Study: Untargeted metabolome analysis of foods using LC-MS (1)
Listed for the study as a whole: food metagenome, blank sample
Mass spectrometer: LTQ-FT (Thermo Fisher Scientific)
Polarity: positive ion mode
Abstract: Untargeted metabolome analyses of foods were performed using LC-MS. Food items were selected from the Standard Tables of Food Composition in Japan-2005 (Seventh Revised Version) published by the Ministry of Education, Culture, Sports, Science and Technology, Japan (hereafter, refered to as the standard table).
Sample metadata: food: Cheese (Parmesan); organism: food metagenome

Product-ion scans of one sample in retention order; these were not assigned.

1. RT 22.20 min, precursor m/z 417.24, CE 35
157.04: 10; 173.10: 7; 208.27: 5; 241.28: 15; 269.13: 15; 286.20: 41
287.16: 16; 304.23: 100; 358.25: 6; 381.56: 4; 399.04: 6; 400.28: 89
408.02: 7; 408.86: 5

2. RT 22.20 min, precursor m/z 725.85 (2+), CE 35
558.46: 7; 562.10: 7; 568.07: 21; 574.26: 9; 576.85: 7; 615.46: 100
624.46: 29; 652.72: 13; 674.52: 6; 708.62: 9; 1044.58: 33; 1212.95: 5
1229.83: 10; 1235.52: 10

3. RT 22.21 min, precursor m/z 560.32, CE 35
289.33: 4; 340.22: 36; 343.38: 3; 399.33: 4; 429.04: 7; 432.12: 5
453.31: 4; 459.20: 8; 460.29: 20; 471.37: 51; 489.28: 10; 516.05: 10
522.76: 5; 543.25: 100

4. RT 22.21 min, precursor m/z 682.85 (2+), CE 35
534.04: 46; 563.12: 26; 572.63: 48; 581.50: 40; 657.35: 16; 665.31: 25
674.06: 32; 958.56: 32; 959.34: 12; 1021.42: 19; 1126.89: 10; 1143.66: 100
1144.83: 20; 1161.47: 10

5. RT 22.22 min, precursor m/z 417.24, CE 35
157.08: 9; 173.07: 8; 241.18: 13; 243.14: 5; 269.04: 20; 286.19: 30
287.29: 12; 304.19: 90; 316.59: 7; 358.18: 10; 381.26: 9; 399.13: 6
400.28: 100; 408.21: 20

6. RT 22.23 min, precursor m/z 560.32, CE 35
244.33: 5; 268.12: 13; 340.07: 17; 351.32: 3; 358.23: 10; 430.41: 3
453.39: 7; 460.36: 26; 462.86: 7; 471.29: 35; 489.36: 16; 501.48: 3
542.28: 10; 543.26: 100

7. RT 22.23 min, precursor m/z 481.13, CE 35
244.18: 50; 300.21: 20; 315.63: 36; 331.05: 25; 349.25: 62; 350.25: 100
373.63: 20; 376.23: 49; 384.90: 18; 390.91: 44; 417.09: 30; 450.23: 30
453.17: 28; 463.27: 54

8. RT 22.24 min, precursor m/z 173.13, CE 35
70.11: 3; 86.60: 10; 114.47: 9; 127.03: 9; 127.87: 2; 130.90: 9
131.88: 100; 136.96: 12; 145.21: 5; 145.96: 6; 149.69: 2; 154.93: 3
155.83: 7; 161.48: 18

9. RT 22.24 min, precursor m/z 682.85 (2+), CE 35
479.85: 10; 502.24: 7; 518.94: 9; 524.90: 10; 533.80: 51; 563.30: 7
572.39: 100; 581.56: 23; 638.61: 13; 958.68: 50; 959.61: 8; 1143.60: 60
1144.59: 12; 1161.91: 19

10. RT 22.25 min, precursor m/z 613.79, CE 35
332.05: 11; 376.41: 60; 433.47: 50; 437.10: 52; 451.29: 89; 548.02: 34
550.25: 38; 565.86: 100; 568.59: 69; 577.19: 28; 578.32: 19

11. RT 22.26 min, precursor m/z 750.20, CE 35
516.74: 6; 520.98: 4; 545.18: 6; 561.45: 10; 576.18: 8; 618.91: 7
638.16: 11; 648.50: 8; 652.43: 100; 661.16: 5; 668.80: 11; 669.45: 12
678.27: 7; 732.02: 5

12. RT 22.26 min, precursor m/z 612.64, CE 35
203.81: 75; 393.41: 100; 406.98: 47; 447.32: 60; 451.16: 84; 463.12: 54
480.52: 42; 481.25: 60; 482.38: 91; 500.31: 40; 514.44: 56; 537.44: 72
555.27: 48; 577.03: 80
